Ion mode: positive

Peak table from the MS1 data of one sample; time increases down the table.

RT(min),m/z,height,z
9.08,229.142,6.5e3,-
9.14,229.142,6.4e3,-
9.16,758.566,2.8e4,-
9.18,780.547,1.3e4,-
9.24,229.142,7.1e3,-
9.25,229.139,6.9e3,-
9.26,760.577,4.4e3,-
9.26,261.130,7.0e3,1
9.28,220.026,5.4e3,1
9.36,220.026,5.2e3,-
9.38,229.139,7.4e3,-
9.43,217.107,9.3e3,-
9.43,220.023,5.2e3,1
9.47,229.142,7.3e3,-
9.50,209.202,2.6e4,-
9.50,284.296,2.5e4,-
9.50,312.328,1.2e4,-
9.50,393.212,1.2e4,-
9.50,338.343,1.2e4,1
9.50,316.929,8.8e3,-
9.50,310.309,7.7e3,-
9.50,167.993,7.5e3,-
9.50,318.929,5.5e3,-
9.53,217.104,1.1e4,-
9.53,229.139,8.2e3,-
9.56,236.073,4.4e3,1
9.57,220.026,5.9e3,-
9.57,217.107,1.1e4,-
9.66,576.404,5.3e3,-
9.68,217.104,1.2e4,-
9.68,261.133,9.4e3,-
9.75,429.370,4.2e3,-
9.76,429.378,4.1e3,1
9.77,236.073,4.6e3,-
9.86,236.070,4.4e3,-
9.90,416.365,4.8e3,1
9.91,220.026,5.5e3,-
9.91,236.070,4.5e3,-
9.92,738.547,6.4e3,1
9.92,109.075,6.5e3,-
9.96,217.107,1.2e4,-
9.96,229.142,9.0e3,-
10.00,279.094,4.5e4,1
10.00,209.203,2.4e4,-
10.00,332.332,1.7e4,-
10.00,312.329,1.2e4,-
10.00,310.313,9.2e3,-
10.00,167.992,6.3e3,-
10.00,318.931,6.0e3,-
10.01,125.084,2.6e4,-
10.01,780.548,6.5e3,-
10.01,359.240,5.9e3,-
10.01,124.202,5.2e3,-
10.02,123.091,1.4e4,-
10.02,236.070,5.8e3,-
10.03,229.139,9.7e3,-
10.03,220.023,5.7e3,-
10.05,137.107,4.6e3,-
10.06,149.082,5.3e3,-
10.06,488.358,5.1e3,-
10.07,220.026,5.3e3,-
10.10,722.552,4.4e3,1
10.14,226.952,4.6e3,-
10.15,558.485,1.6e4,1
10.15,518.492,1.1e4,1
10.16,492.476,5.9e3,1
10.16,136.021,5.0e3,-
10.20,220.023,5.5e3,-
10.21,430.377,2.2e4,1
10.21,429.373,4.1e4,-
10.22,532.384,6.4e3,-
10.28,236.073,4.8e3,1
10.36,236.073,5.8e3,1
10.38,220.026,4.6e3,-
10.46,234.040,1.7e4,-
10.48,220.023,5.5e3,-
10.50,370.356,2.1e4,-
10.50,310.312,9.0e3,-
10.50,280.099,6.5e3,-
10.50,167.993,6.1e3,-
10.50,316.926,5.4e3,-
10.51,111.091,1.4e4,-
10.51,138.102,9.1e3,-
10.51,150.102,7.3e3,-
10.53,97.075,8.0e3,-
10.56,102.127,2.8e4,1
10.57,437.191,8.7e3,-
10.58,147.103,3.5e4,-
10.58,149.931,1.4e4,-
10.58,326.875,7.7e3,-
10.58,625.393,4.6e4,1
10.58,669.417,2.7e4,1
10.58,106.059,2.3e4,-
10.58,361.235,2.2e4,1
10.58,118.121,2.2e4,-
10.58,359.238,1.5e4,-
10.58,166.106,1.4e4,-
10.58,713.442,1.2e4,1
10.58,121.966,1.2e4,-
10.58,185.113,9.5e3,1
10.58,301.075,8.1e3,1
10.58,425.214,7.4e3,1
10.58,189.113,7.2e3,-
10.58,218.148,7.2e3,-
10.58,447.904,5.9e3,-
10.58,204.122,5.4e3,-
10.58,191.128,4.3e3,-
10.58,177.113,4.3e3,-
10.59,165.112,3.2e4,-
10.59,158.963,3.2e4,-
10.59,217.104,1.5e4,-
10.59,148.086,1.2e4,-
10.59,532.383,7.5e3,1
10.59,207.124,5.5e3,-
10.59,162.102,5.4e3,-
10.59,877.570,4.1e4,-
10.59,261.130,4.0e4,-
10.59,305.155,3.7e4,-
10.59,854.564,3.6e4,1
10.59,823.533,2.7e4,-
10.59,820.516,1.7e4,-
10.59,901.570,1.6e4,-
10.59,896.538,1.3e4,-
10.59,327.200,6.3e3,-
10.59,213.111,4.2e3,-
10.60,782.851,4.6e4,-
10.60,728.522,3.5e4,1
10.60,816.580,3.5e4,-
10.60,764.547,3.3e4,1
10.60,802.535,2.5e4,-
10.60,721.476,1.9e4,-
10.60,858.593,1.8e4,-
10.60,437.234,1.7e4,-
10.60,723.499,1.4e4,-
10.60,870.533,1.1e4,-
10.60,810.887,1.1e4,-
10.60,309.087,1.0e4,-
10.60,860.615,8.3e3,-
10.60,747.489,8.3e3,-
10.60,544.334,7.3e3,-
10.60,884.593,6.4e3,-
10.60,862.618,6.3e3,-
10.60,866.513,5.3e3,-
10.60,232.927,4.5e4,-
10.60,474.834,4.2e4,-
10.60,760.865,4.2e4,-
10.60,792.565,4.1e4,-
10.60,198.939,4.1e4,-
10.60,720.580,3.8e4,1
10.60,791.559,3.1e4,-
10.60,842.519,3.1e4,-
10.60,844.526,2.3e4,1
10.60,777.549,2.2e4,2
10.60,494.809,2.1e4,-
10.60,385.901,2.1e4,-
10.60,838.625,2.0e4,-
10.60,784.867,1.9e4,-
10.60,476.314,1.9e4,-
10.60,818.588,1.7e4,-
10.60,750.047,1.7e4,-
10.60,764.055,1.5e4,-
10.60,868.532,1.4e4,-
10.60,476.753,1.4e4,-
10.60,383.788,1.3e4,-
10.60,218.911,1.2e4,-
10.60,490.809,1.0e4,-
10.60,785.069,1.0e4,1
10.60,360.222,9.0e3,-
10.60,822.641,7.9e3,-
10.60,528.721,7.6e3,-
10.60,800.518,6.8e3,-
10.60,738.526,6.6e3,-
10.60,859.611,6.0e3,-
10.60,613.555,5.2e3,-
10.61,814.633,4.7e4,-
10.61,392.777,4.3e4,2
10.61,745.594,4.0e4,-
10.61,410.760,3.9e4,2
10.61,502.326,3.7e4,-
10.61,463.741,3.3e4,2
10.61,730.541,2.6e4,-
10.61,405.785,2.6e4,2
10.61,689.559,2.5e4,1
10.61,321.209,2.5e4,-
10.61,464.747,2.4e4,2
10.61,731.601,2.3e4,-
10.61,476.309,2.3e4,-
10.61,381.740,2.2e4,-
10.61,380.266,2.1e4,-
10.61,426.318,2.1e4,-
10.61,763.603,1.9e4,-
10.61,797.518,1.9e4,-
10.61,719.581,1.7e4,-
10.61,797.623,1.7e4,-
10.61,743.589,1.6e4,-
10.61,404.788,1.6e4,2
10.61,392.280,1.6e4,-
10.61,364.259,1.6e4,-
10.61,735.587,1.6e4,-
10.61,403.782,1.5e4,-
